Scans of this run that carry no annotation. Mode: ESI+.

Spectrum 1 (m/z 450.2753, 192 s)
89.0581;0.95
102.0672;0.12
124.0794;0.29
131.0668;0.11
133.0849;1.00
146.0940;0.15
155.0997;0.37
177.1128;0.87
199.1254;0.23
221.1392;0.29

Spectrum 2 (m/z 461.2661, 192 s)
87.0416;0.13
89.0580;1.00
131.0706;0.12
133.0866;0.41
144.0768;0.38
166.0913;0.36
177.1112;0.43
188.1042;0.33
210.1138;0.17
221.1391;0.28

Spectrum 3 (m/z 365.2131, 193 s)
89.0592;0.71
133.0844;0.64
151.0840;0.77
173.0947;0.45
193.0801;0.37
249.1083;0.32
251.1276;0.38
252.1263;0.32
349.1982;0.35
363.1730;1.00

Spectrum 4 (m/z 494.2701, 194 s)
133.0842;0.06
166.0902;0.08
188.1019;0.05
210.1188;0.04
483.2822;0.04
483.7816;0.05
491.2617;0.15
491.7619;0.08
492.2650;0.07
494.2693;1.00

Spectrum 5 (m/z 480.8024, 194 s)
89.0580;1.00
133.0856;0.78
144.0787;0.42
166.0901;0.53
177.1125;0.44
199.1267;0.27
210.1198;0.30
221.1388;0.30
243.1519;0.26
479.2465;0.39

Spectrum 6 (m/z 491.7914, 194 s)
89.0580;0.72
133.0860;1.00
166.0907;0.42
177.1116;0.61
188.1035;0.73
210.1155;0.45
232.1304;0.61
254.1449;0.47
483.2746;0.66
483.7748;0.55

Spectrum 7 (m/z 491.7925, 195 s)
89.0576;1.00
133.0870;0.46
155.1060;0.24
177.1128;0.21
188.1042;0.30
210.1198;0.24
473.2513;0.24
483.2749;0.39
483.7753;0.30
489.2426;0.34

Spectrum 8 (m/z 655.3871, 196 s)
177.0533;0.02
184.0738;0.02
335.1845;0.03
367.1750;0.02
385.1752;0.02
567.2056;0.02
651.4475;0.02
652.8422;0.05
653.3631;0.06
655.3858;1.00

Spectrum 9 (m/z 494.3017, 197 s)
89.0577;0.68
102.0664;0.20
124.0805;0.25
133.0857;1.00
146.0929;0.14
155.0983;0.34
177.1116;0.63
199.1256;0.25
221.1389;0.30
243.1491;0.10

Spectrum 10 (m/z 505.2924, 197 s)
87.0425;0.24
89.0583;1.00
133.0864;0.74
144.0767;0.44
166.0891;0.45
177.1131;0.61
188.1046;0.41
221.1414;0.45
232.1313;0.22
505.2936;0.21

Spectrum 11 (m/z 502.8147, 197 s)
89.0581;1.00
133.0871;0.82
144.0773;0.43
166.0898;0.41
177.1116;0.68
188.1030;0.34
199.1241;0.25
210.1185;0.32
221.1400;0.39
485.2867;0.22

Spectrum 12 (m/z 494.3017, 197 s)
89.0581;0.85
102.0663;0.17
124.0805;0.19
133.0852;1.00
146.0926;0.18
155.0986;0.43
177.1107;0.69
199.1237;0.25
221.1376;0.23
243.1520;0.16

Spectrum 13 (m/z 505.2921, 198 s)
89.0587;0.76
133.0845;0.87
144.0747;0.92
166.0892;0.63
177.1112;1.00
188.1021;0.91
188.1262;0.20
210.1169;0.52
221.1384;0.44
232.1316;0.38

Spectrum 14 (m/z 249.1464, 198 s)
131.0829;0.08
134.0670;0.07
149.0947;0.07
150.0620;0.07
174.0545;0.08
180.0747;0.08
189.0996;0.08
200.1031;0.09
231.0738;0.08
249.1449;1.00

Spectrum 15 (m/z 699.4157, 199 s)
134.0786;0.03
181.0482;0.16
200.0831;0.03
233.0581;0.04
337.1325;0.05
351.2033;0.04
359.2639;0.04
407.2040;0.05
697.3585;0.04
699.4092;1.00

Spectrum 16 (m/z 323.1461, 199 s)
95.0814;0.17
139.0786;0.21
141.0921;0.15
151.0731;0.19
201.1048;0.15
236.1161;0.16
289.1823;0.24
305.1717;0.20
321.1501;0.22
323.1446;1.00

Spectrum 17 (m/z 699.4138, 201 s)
89.0573;0.04
181.0487;0.08
208.1023;0.03
384.2044;0.03
424.1975;0.03
476.7567;0.03
696.3669;0.03
697.2451;0.44
697.3939;0.06
699.4136;1.00

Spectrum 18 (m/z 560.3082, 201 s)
133.0846;0.09
166.0855;0.04
188.1033;0.06
210.1155;0.06
549.3180;0.06
549.8160;0.04
557.2997;0.08
557.8300;0.06
558.3135;0.05
560.3097;1.00

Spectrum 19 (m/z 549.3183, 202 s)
89.0569;0.90
133.0866;1.00
166.0888;0.47
177.1128;0.32
188.1041;0.33
199.1250;0.35
210.1180;0.41
232.1304;0.36
243.1512;0.53
547.2889;0.34

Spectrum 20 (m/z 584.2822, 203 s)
184.0722;1.00
185.0781;0.09
229.1183;0.03
351.1782;0.02
361.1507;0.03
558.0059;0.03
563.3547;0.03
581.3526;0.36
582.3218;0.74
584.2845;0.50

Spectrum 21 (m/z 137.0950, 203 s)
91.0440;0.06
93.0689;0.14
95.0482;0.06
95.0832;0.05
105.0628;0.06
109.1009;0.12
110.0982;0.05
119.0819;0.08
121.0574;0.04
137.0981;1.00

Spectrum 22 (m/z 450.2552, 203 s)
133.0893;0.55
183.1045;0.48
210.0991;1.00
211.0635;0.51
247.0847;0.81
295.8137;0.50
364.2073;0.58
413.2199;0.48
433.2492;0.57
448.2008;0.90

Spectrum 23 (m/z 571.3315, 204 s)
89.0582;0.59
133.0848;0.53
166.0887;0.18
177.1138;0.32
184.0741;1.00
188.1039;0.27
210.1169;0.17
221.1396;0.20
232.1283;0.16
254.1429;0.20

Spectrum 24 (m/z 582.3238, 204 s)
133.0874;0.06
184.0736;0.33
210.1183;0.07
254.1382;0.04
571.3341;0.09
571.8312;0.07
579.3137;0.09
579.8456;0.10
580.3488;0.13
582.3226;1.00

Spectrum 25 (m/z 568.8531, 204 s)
89.0574;0.16
133.0850;0.08
144.0775;0.05
166.0918;0.05
177.1102;0.11
184.0740;1.00
185.0758;0.04
210.1166;0.07
232.1314;0.03
567.3154;0.10

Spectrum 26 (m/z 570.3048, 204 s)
89.0591;0.13
133.0850;0.20
166.0912;0.12
184.0732;1.00
188.1040;0.09
221.1385;0.07
232.1294;0.07
567.3120;0.12
568.3144;0.08
570.3040;0.85

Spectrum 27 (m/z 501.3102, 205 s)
80.0529;0.18
89.0588;0.83
124.0785;0.26
133.0866;1.00
177.1105;0.48
199.1246;0.35
221.1315;0.27
441.1786;0.15
499.2664;0.16
499.3087;0.17

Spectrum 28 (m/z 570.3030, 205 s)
89.0583;0.06
133.0838;0.12
137.0588;0.04
177.1108;0.05
184.0736;0.94
185.0760;0.11
210.1163;0.04
567.3156;0.15
568.3005;0.07
570.3051;1.00

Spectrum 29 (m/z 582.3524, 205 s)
89.0585;0.53
102.0649;0.17
133.0853;1.00
155.0978;0.42
177.1114;0.75
184.0735;0.39
199.1248;0.15
221.1373;0.40
243.1530;0.19
579.3118;0.20

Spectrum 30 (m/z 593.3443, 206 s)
89.0580;0.72
133.0848;1.00
144.0758;0.32
177.1121;0.36
188.1021;0.39
199.1262;0.24
210.1171;0.40
221.1393;0.28
232.1289;0.23
254.1412;0.33

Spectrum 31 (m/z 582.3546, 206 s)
89.0580;0.72
133.0856;0.91
155.1002;0.21
177.1123;1.00
184.0728;0.40
199.1264;0.44
221.1381;0.25
243.1505;0.23
265.1671;0.29
582.3582;0.22

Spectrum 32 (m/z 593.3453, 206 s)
89.0586;0.22
107.0482;0.33
131.0479;0.26
133.0511;0.27
133.0843;0.24
166.0915;0.25
177.1108;0.23
283.1706;0.57
307.1694;1.00
349.1801;0.42

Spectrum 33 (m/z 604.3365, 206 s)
89.0585;0.09
123.0428;0.03
133.0855;0.17
283.1704;0.03
593.3453;0.08
593.8503;0.04
601.3183;0.07
601.8485;0.09
602.3610;0.09
604.3351;1.00

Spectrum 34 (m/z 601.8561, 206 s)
89.0582;0.79
123.0417;0.48
133.0857;1.00
166.0890;0.37
177.1106;0.44
232.1299;0.64
283.1689;0.36
590.8648;0.57
593.3486;0.58
601.8527;0.79

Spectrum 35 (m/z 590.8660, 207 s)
89.0583;0.26
107.0484;0.50
131.0482;0.21
133.0852;0.33
177.1119;0.24
283.1707;0.51
307.1705;1.00
349.1829;0.31
373.1845;0.17
589.3138;0.17

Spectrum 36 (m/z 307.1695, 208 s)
107.0469;0.64
119.0640;0.12
131.0476;1.00
133.0697;0.22
170.1075;0.12
173.0977;0.16
174.1023;0.13
187.1141;0.18
305.1478;0.17
307.1709;0.97

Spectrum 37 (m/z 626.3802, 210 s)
89.0576;0.14
133.0857;0.15
155.0986;0.07
177.1134;0.18
199.1233;0.07
221.1397;0.09
245.9371;0.06
622.0265;0.06
623.0308;1.00
624.0315;0.24

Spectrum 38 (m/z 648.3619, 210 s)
133.0836;0.09
177.1123;0.08
181.0525;0.04
188.1004;0.07
210.1187;0.05
637.3711;0.06
645.3542;0.10
645.8788;0.26
646.3864;0.14
648.3620;1.00

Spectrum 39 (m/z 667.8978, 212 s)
89.0579;0.38
177.1135;0.37
177.1292;0.30
232.1322;0.31
353.1594;0.28
659.3849;0.41
659.8878;0.28
665.3917;0.35
665.9193;0.28
667.8920;1.00

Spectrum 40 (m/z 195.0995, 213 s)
117.0700;0.38
128.9843;0.54
133.0833;0.38
135.0448;1.00
140.0322;0.35
149.0978;0.37
177.0872;0.33
177.1255;0.38
183.0659;0.41
193.0833;0.49

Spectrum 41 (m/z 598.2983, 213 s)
86.0966;0.02
124.9985;0.03
133.0879;0.02
177.1140;0.02
184.0733;1.00
185.0773;0.08
595.3574;0.14
596.3242;0.04
596.3704;0.05
598.2979;0.67

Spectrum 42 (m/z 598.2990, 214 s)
124.9986;0.04
125.0923;0.01
166.0671;0.01
184.0736;0.82
185.0776;0.04
295.1118;0.01
595.3566;0.10
596.3165;0.04
596.3697;0.04
598.2991;1.00

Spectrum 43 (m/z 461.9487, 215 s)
89.0574;0.70
102.0662;0.29
124.0805;0.34
133.0853;1.00
146.0940;0.14
155.0985;0.44
177.1126;0.74
239.1345;0.12
283.1545;0.15
443.2348;0.12

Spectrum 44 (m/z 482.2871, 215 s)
89.0584;0.87
133.0854;0.39
144.0774;0.43
177.1169;0.34
191.1332;0.25
195.1151;0.22
442.2806;0.23
479.2238;0.35
479.2614;1.00
480.2568;0.24

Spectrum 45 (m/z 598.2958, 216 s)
124.9994;0.05
184.0735;0.82
185.0773;0.05
337.1579;0.02
577.3177;0.02
595.3063;0.06
595.3452;0.14
596.2905;0.03
596.3388;0.07
598.2996;1.00

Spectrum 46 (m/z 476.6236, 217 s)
89.0589;0.45
102.0670;0.22
124.0805;0.29
133.0851;1.00
146.0949;0.13
155.0998;0.41
177.1123;0.53
199.1237;0.23
221.1394;0.23
227.1242;0.11

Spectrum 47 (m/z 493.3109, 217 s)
89.0587;0.79
102.0686;0.29
124.0792;0.18
133.0852;1.00
146.0944;0.16
155.0993;0.30
177.1111;0.59
199.1250;0.15
221.1369;0.18
491.2649;0.40

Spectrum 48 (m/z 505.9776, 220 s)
87.0408;0.27
89.0576;0.58
124.0793;0.40
133.0845;1.00
155.1000;0.47
168.1049;0.53
177.1121;0.63
199.1271;0.27
243.1516;0.28
503.2555;0.28

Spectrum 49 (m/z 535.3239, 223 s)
87.0419;0.27
89.0583;1.00
124.0826;0.38
133.0857;0.80
155.1021;0.25
177.1125;0.81
221.1376;0.39
533.2722;0.63
533.3105;0.66
535.3199;0.72

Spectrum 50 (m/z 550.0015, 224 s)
80.0534;0.55
89.0581;0.42
102.0653;0.36
124.0797;0.40
133.0853;1.00
155.0988;0.36
166.0903;0.38
177.1112;0.45
547.2476;0.32
547.2751;0.32

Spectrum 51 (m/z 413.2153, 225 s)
139.0754;0.08
143.0794;0.05
157.1396;0.06
165.0957;0.08
221.1348;0.07
375.2520;0.07
378.2407;0.06
395.2413;0.10
411.2270;0.12
413.2129;1.00

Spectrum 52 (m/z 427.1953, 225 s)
89.0593;0.07
99.0479;0.06
123.0399;0.06
133.0872;0.10
141.0933;0.06
177.1127;0.07
351.1874;0.07
425.2135;1.00
425.2584;0.17
427.1947;0.83

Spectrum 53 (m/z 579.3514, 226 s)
89.0584;0.60
102.0651;0.20
124.0811;0.35
133.0862;0.46
155.1002;0.29
177.1121;0.73
184.0726;0.36
199.1241;0.26
577.2950;0.31
579.3484;1.00

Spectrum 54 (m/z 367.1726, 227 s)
99.0820;0.10
111.0085;0.08
125.0947;0.12
134.1035;0.10
139.0655;0.11
189.1257;0.13
349.2036;0.15
365.1912;0.39
365.2258;0.21
367.1776;1.00

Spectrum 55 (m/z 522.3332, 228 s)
89.0571;0.73
133.0860;1.00
143.1075;0.27
184.1199;0.21
447.2520;0.20
503.2917;0.26
519.2133;0.26
519.2803;0.51
520.3053;0.63
520.3812;0.24

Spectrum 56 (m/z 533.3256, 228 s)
89.0593;0.64
151.0882;0.68
191.1265;0.46
195.1207;0.54
232.1276;0.75
305.1667;0.46
495.3127;0.79
530.2950;0.55
531.2549;0.78
531.2932;1.00

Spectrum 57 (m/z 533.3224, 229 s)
89.0584;1.00
163.0745;0.60
177.1113;0.86
188.1061;0.51
205.0945;0.46
285.1593;0.46
363.1220;0.45
419.2659;0.42
531.2588;0.43
531.3079;0.62

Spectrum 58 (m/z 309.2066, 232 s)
109.0642;0.13
153.0900;0.16
205.1191;0.31
223.1346;0.36
273.1890;0.16
291.1947;0.26
292.1925;0.19
307.1582;0.18
307.1891;0.40
309.2031;1.00

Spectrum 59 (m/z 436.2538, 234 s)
111.0794;0.41
189.1236;0.41
231.1235;0.95
245.1357;0.70
319.1495;0.46
383.2039;0.76
401.2189;1.00
417.2589;0.42
433.2570;0.55
434.2591;0.66

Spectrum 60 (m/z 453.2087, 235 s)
123.0433;0.05
209.0798;0.12
309.1641;0.07
335.1842;0.18
377.1932;0.07
393.2205;0.08
433.2633;0.07
450.2532;0.13
451.2660;1.00
453.2115;0.57

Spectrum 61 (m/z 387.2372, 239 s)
125.0945;0.18
171.0995;0.23
184.0758;0.16
189.1137;0.26
197.1210;0.15
351.2178;0.20
371.2041;0.16
385.1922;0.14
385.2543;0.17
387.2382;1.00

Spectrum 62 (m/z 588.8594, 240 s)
89.0582;0.33
124.0795;0.48
133.0852;1.00
146.0931;0.21
155.0983;0.51
168.1051;0.26
177.1107;0.56
190.1200;0.23
199.1287;0.38
587.3027;0.32

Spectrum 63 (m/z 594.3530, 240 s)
89.0565;0.45
133.0861;1.00
166.0890;0.49
177.1121;0.62
221.1390;0.30
267.1566;0.29
461.2650;0.32
591.3270;0.89
592.2751;0.32
592.3145;0.65

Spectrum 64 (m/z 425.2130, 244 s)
81.0652;0.06
99.0414;0.10
123.0780;0.08
143.1125;0.06
167.1054;0.07
173.0869;0.06
287.0227;0.07
389.2340;0.07
423.2334;0.25
425.2144;1.00

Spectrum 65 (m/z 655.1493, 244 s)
89.0581;0.56
124.0785;0.35
133.0845;1.00
177.1112;0.68
221.1396;0.38
243.1486;0.28
652.3810;0.33
653.2737;0.27
653.3416;0.29
653.3836;0.42

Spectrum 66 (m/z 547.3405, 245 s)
89.0551;0.51
199.0968;0.46
210.1196;0.55
251.1448;0.46
270.8969;0.56
335.1424;0.57
373.2278;0.53
534.3130;0.47
545.2675;0.94
545.3286;1.00

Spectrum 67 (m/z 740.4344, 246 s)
184.0738;1.00
267.1864;0.10
351.1758;0.13
425.2168;0.13
724.4131;0.09
736.4182;0.10
737.3930;0.22
737.4473;0.18
738.4042;0.12
740.4308;0.77

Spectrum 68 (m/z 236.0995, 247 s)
79.0522;0.24
83.0843;0.15
97.0973;0.10
151.0532;0.10
153.0202;0.18
165.0239;0.11
209.0525;0.20
217.0378;0.11
227.0596;1.00
236.0967;0.66

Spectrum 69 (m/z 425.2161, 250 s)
147.1196;0.09
165.0917;0.13
191.0949;0.09
209.1143;0.10
235.1335;0.09
321.1832;0.08
407.1902;0.08
423.1997;0.16
423.2342;0.34
425.2152;1.00

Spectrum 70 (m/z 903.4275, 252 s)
227.0605;0.07
245.0718;0.08
301.0966;0.09
455.2400;0.08
467.2597;0.07
471.1897;1.00
472.1896;0.19
473.2108;0.07
901.5257;0.12
903.4160;0.07

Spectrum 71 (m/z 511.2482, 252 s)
87.0570;0.07
89.0563;0.08
109.1020;0.08
245.1357;0.07
323.1429;0.10
508.2911;0.07
509.2346;0.07
509.2706;0.30
509.3080;0.24
511.2505;1.00

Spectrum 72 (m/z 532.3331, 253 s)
133.0833;1.00
191.1052;0.49
206.1376;0.46
296.1967;0.56
317.1714;0.49
375.2009;0.53
387.2003;0.49
515.2889;0.52
529.3364;0.47
530.3453;0.67

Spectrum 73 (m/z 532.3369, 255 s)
133.0891;0.82
155.1038;0.87
191.1088;0.95
207.1410;1.00
215.0638;0.75
216.1210;0.78
315.1496;0.78
349.2012;0.85
401.2257;0.77
499.2678;0.77

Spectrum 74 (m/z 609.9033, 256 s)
97.1011;0.44
188.0995;0.66
199.1109;0.49
264.1897;0.39
293.2143;0.40
367.1981;0.50
435.1996;0.40
607.2982;0.68
607.3603;0.92
608.3269;1.00

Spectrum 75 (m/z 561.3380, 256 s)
89.0579;0.26
125.0923;0.27
221.1406;0.29
249.1795;0.24
540.3571;0.22
541.3159;0.30
543.2600;0.24
558.2610;0.21
559.3175;0.78
561.3323;1.00

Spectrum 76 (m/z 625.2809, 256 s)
245.9361;0.03
287.9474;0.03
331.9555;0.03
393.9680;0.04
475.9948;0.04
477.9887;0.04
540.0060;0.10
558.0154;0.04
622.0285;1.00
623.0312;0.22

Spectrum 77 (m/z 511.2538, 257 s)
85.0265;0.10
89.0574;0.19
99.0423;0.12
133.0828;0.21
175.1140;0.10
221.1224;0.14
245.1459;0.14
475.2823;0.13
509.3062;0.49
511.2514;1.00

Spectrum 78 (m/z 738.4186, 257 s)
184.0731;1.00
199.0954;0.12
205.1267;0.16
239.1435;0.14
375.1875;0.12
387.1778;0.14
735.3912;0.27
735.4607;0.14
736.4365;0.19
738.4167;0.46

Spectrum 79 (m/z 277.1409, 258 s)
96.0903;0.09
109.0250;0.08
137.0974;0.09
144.0978;0.10
191.1370;0.11
193.0947;0.11
194.1114;0.11
232.0987;0.13
275.1578;0.10
277.1425;1.00

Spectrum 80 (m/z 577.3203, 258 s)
89.0596;0.26
133.0846;0.34
147.0745;0.17
247.0822;0.17
353.1971;0.20
373.2234;0.21
521.3023;0.17
539.2820;0.20
561.3394;0.18
575.3228;1.00

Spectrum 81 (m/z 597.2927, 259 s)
139.0701;0.17
157.0948;0.26
209.1229;0.14
341.2342;0.17
409.1857;0.14
423.2063;0.20
594.3250;0.50
594.8383;0.20
595.3467;0.73
597.2891;1.00

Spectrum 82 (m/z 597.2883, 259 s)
89.0577;0.22
157.1193;0.17
183.1119;0.15
277.3027;0.19
577.3037;0.15
594.3474;0.43
594.8461;0.36
595.2813;0.29
595.3439;0.62
597.2852;1.00

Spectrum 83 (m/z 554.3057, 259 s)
89.0573;0.15
125.0005;0.16
133.0862;0.11
135.0796;0.14
184.0726;1.00
401.2220;0.21
551.3144;0.60
552.2827;0.25
552.3243;0.35
554.3078;0.66

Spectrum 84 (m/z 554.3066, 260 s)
135.0809;0.14
145.1028;0.13
153.0904;0.13
167.1049;0.13
184.0739;1.00
290.2107;0.13
551.3066;0.46
552.2729;0.13
552.3192;0.27
554.3087;0.57

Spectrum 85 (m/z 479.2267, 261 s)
177.1101;0.22
209.1491;0.15
293.1609;0.14
459.2799;0.20
477.2104;0.18
477.2586;0.52
477.2762;0.67
477.3100;0.34
477.3651;0.12
479.2222;1.00

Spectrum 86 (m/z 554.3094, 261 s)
133.0878;0.19
153.0904;0.16
179.1156;0.14
184.0741;1.00
269.1527;0.12
493.2720;0.13
537.3441;0.17
551.3102;0.31
552.3211;0.21
554.3060;0.30

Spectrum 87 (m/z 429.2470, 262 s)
119.0860;0.17
123.0791;0.22
125.0941;0.17
245.1375;0.20
275.1233;0.25
377.2643;0.17
395.2795;0.52
427.2257;0.18
427.2682;0.31
429.2527;1.00

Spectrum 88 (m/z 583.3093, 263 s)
133.0886;0.12
157.0906;0.12
173.1155;0.11
193.1161;0.12
230.1069;0.12
566.3113;0.11
580.3430;0.26
581.2573;0.42
581.3628;0.31
583.3089;1.00

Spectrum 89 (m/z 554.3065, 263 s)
124.9998;0.10
153.0887;0.19
177.1130;0.10
184.0739;1.00
225.1103;0.10
335.1810;0.14
551.3192;0.36
551.4046;0.09
552.2719;0.12
554.3056;0.50

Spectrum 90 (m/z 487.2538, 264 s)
123.0809;0.22
173.1153;0.15
195.1137;0.17
227.1279;0.38
245.1390;0.26
299.1489;0.29
453.2830;0.15
469.2449;1.00
470.2504;0.18
485.2317;0.22

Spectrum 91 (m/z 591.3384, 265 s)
89.0580;0.22
171.1032;0.30
227.1252;0.60
387.2414;0.54
415.2275;0.95
533.3233;0.22
555.3215;0.30
556.3216;0.28
589.3016;1.00
591.3469;0.52

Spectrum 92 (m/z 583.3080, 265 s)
99.0440;0.17
123.0412;0.29
173.1199;0.16
189.0902;0.17
285.0243;0.18
333.1651;0.15
580.3244;0.48
581.2526;0.49
581.3557;0.44
583.3129;1.00

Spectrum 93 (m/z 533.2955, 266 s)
125.0952;0.31
213.1123;0.47
227.1216;0.48
345.1886;0.33
355.2098;0.54
373.2165;0.39
401.2159;0.35
515.2892;0.57
531.2487;0.48
531.2921;1.00

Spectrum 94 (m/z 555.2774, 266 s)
89.0562;0.23
115.0745;0.17
143.1095;0.15
184.0755;0.29
267.1601;0.25
415.2248;0.19
552.3199;0.34
553.2999;0.18
553.3596;0.29
555.2812;1.00

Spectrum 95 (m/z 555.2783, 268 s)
111.0739;0.17
125.0953;0.19
133.0842;0.32
143.1045;0.23
167.1040;0.19
227.1136;0.17
552.3240;0.27
553.2734;0.23
553.3348;0.26
555.2753;1.00

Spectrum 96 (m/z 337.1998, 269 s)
107.0720;0.07
161.1210;0.07
190.1000;0.10
193.0826;0.08
211.1120;0.07
291.1639;0.09
316.1741;0.06
321.1986;0.06
335.1862;0.28
335.2173;1.00

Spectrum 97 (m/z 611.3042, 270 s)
117.0886;0.05
133.0885;0.07
423.1964;0.05
437.2180;0.06
591.3250;0.06
593.2916;0.07
608.2819;0.06
608.3510;0.05
609.3238;0.24
611.3035;1.00

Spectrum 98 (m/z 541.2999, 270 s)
115.0751;0.17
125.0937;0.17
133.0799;0.15
141.0935;0.11
143.1087;0.13
263.1904;0.16
387.2369;0.14
507.3578;0.12
539.3108;0.23
541.2956;1.00

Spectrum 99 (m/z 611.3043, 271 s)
89.0574;0.08
93.0717;0.07
99.0870;0.06
167.0712;0.07
197.0901;0.06
423.2021;0.13
437.2151;0.09
608.3341;0.07
609.3129;0.23
611.3013;1.00

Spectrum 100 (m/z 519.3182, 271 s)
121.0624;0.50
123.0778;0.45
133.0822;0.53
217.1444;0.44
327.1869;0.60
359.2173;0.42
387.2437;0.96
501.2983;1.00
517.2777;0.82
517.3096;0.95

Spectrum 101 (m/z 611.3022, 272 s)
133.0863;0.16
168.1042;0.07
225.0747;0.12
427.2220;0.06
571.3146;0.06
608.3169;0.12
609.2902;0.16
609.3290;0.30
609.6790;0.07
611.3059;1.00

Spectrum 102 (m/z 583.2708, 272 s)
89.0588;0.09
133.0845;0.12
395.1642;0.08
409.1825;0.11
423.1982;0.08
580.3398;0.29
581.2847;0.15
581.3417;0.18
581.3727;0.21
583.2719;1.00

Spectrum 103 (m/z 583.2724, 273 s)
89.0578;0.23
125.1004;0.13
133.0842;0.14
212.1281;0.10
580.3506;0.31
580.6744;0.10
581.2650;0.13
581.2902;0.19
581.3580;0.25
583.2718;1.00

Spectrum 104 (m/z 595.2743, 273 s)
133.0861;0.15
153.0926;0.15
283.1775;0.13
379.2121;0.13
540.3157;0.13
591.3416;0.13
592.3117;0.20
592.3455;0.19
593.3255;0.63
595.2747;1.00

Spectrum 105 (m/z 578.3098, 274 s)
87.0424;0.25
89.0576;0.35
388.2116;0.24
419.2209;0.29
435.2360;0.25
463.2655;0.37
543.2880;0.39
575.3146;1.00
576.2921;0.47
576.3320;0.67

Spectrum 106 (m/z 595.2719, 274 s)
99.0784;0.09
119.0826;0.06
133.0876;0.07
393.2294;0.06
409.1839;0.13
592.3266;0.13
592.6658;0.06
593.3262;0.50
593.3884;0.16
595.2765;1.00

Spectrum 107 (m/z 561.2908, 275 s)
131.0877;0.23
171.0995;0.19
227.1274;1.00
228.1252;0.22
245.1390;0.32
337.1768;0.18
373.1945;0.25
397.2257;0.22
415.2280;0.22
559.3154;0.36

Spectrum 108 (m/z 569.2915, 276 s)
171.1055;0.04
381.1972;0.04
395.2061;0.06
410.1849;0.04
463.2667;0.04
566.2993;0.05
566.3500;0.06
567.3057;0.10
567.3782;0.05
569.2914;1.00

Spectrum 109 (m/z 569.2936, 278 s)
133.0865;0.04
183.0623;0.03
211.0935;0.03
227.1345;0.03
381.1904;0.05
409.1882;0.05
409.2192;0.04
566.3690;0.07
567.3190;0.12
569.2935;1.00

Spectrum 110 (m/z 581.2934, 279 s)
133.0845;0.06
177.1113;0.06
209.0764;0.08
395.1990;0.06
561.3587;0.08
569.4002;0.06
578.3363;0.18
579.2935;0.17
579.3477;0.44
581.2920;1.00

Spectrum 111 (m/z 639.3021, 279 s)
89.0586;0.14
133.0808;0.08
233.1151;0.06
245.1412;0.06
451.2159;0.05
636.3415;0.09
637.2936;0.10
637.3537;0.10
637.3983;0.13
639.3011;1.00

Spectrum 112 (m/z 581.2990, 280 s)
99.0818;0.17
184.0688;0.12
209.0781;0.12
293.2097;0.11
339.1763;0.10
407.2027;0.13
437.2570;0.13
578.3370;0.27
579.3442;0.66
581.2957;1.00

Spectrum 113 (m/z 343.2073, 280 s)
135.9933;0.12
191.1609;0.13
218.1078;0.09
239.1300;0.11
240.0962;0.10
240.2277;0.10
263.0854;0.13
341.2653;0.11
341.3134;0.24
343.2059;1.00

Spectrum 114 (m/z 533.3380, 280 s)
125.0955;0.75
245.1438;0.34
345.2276;0.43
355.2172;0.37
373.2205;0.80
387.2463;0.73
497.3094;0.71
515.3170;1.00
531.2848;0.65
531.3569;0.37

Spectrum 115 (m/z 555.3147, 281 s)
107.0835;0.03
131.0795;0.03
173.1201;0.03
395.2071;0.04
539.3138;0.03
552.3231;0.03
553.2603;0.04
553.3016;0.04
553.3368;0.03
555.3130;1.00

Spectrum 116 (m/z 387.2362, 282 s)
95.0864;0.06
110.0629;0.06
111.0080;0.07
113.0954;0.06
125.0973;0.10
145.1133;0.05
278.1052;0.06
385.1722;0.05
385.2365;0.08
387.2351;1.00

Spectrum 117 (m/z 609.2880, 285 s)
133.0842;0.04
209.0779;0.07
227.1282;0.07
421.1838;0.04
423.2036;0.05
606.3281;0.05
607.2943;0.10
607.3336;0.08
607.3743;0.05
609.2883;1.00

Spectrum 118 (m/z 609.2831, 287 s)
133.0862;0.12
184.0729;0.06
209.0761;0.07
227.1283;0.07
267.1555;0.07
305.1373;0.07
421.1874;0.10
437.2119;0.07
607.3331;0.13
609.2870;1.00
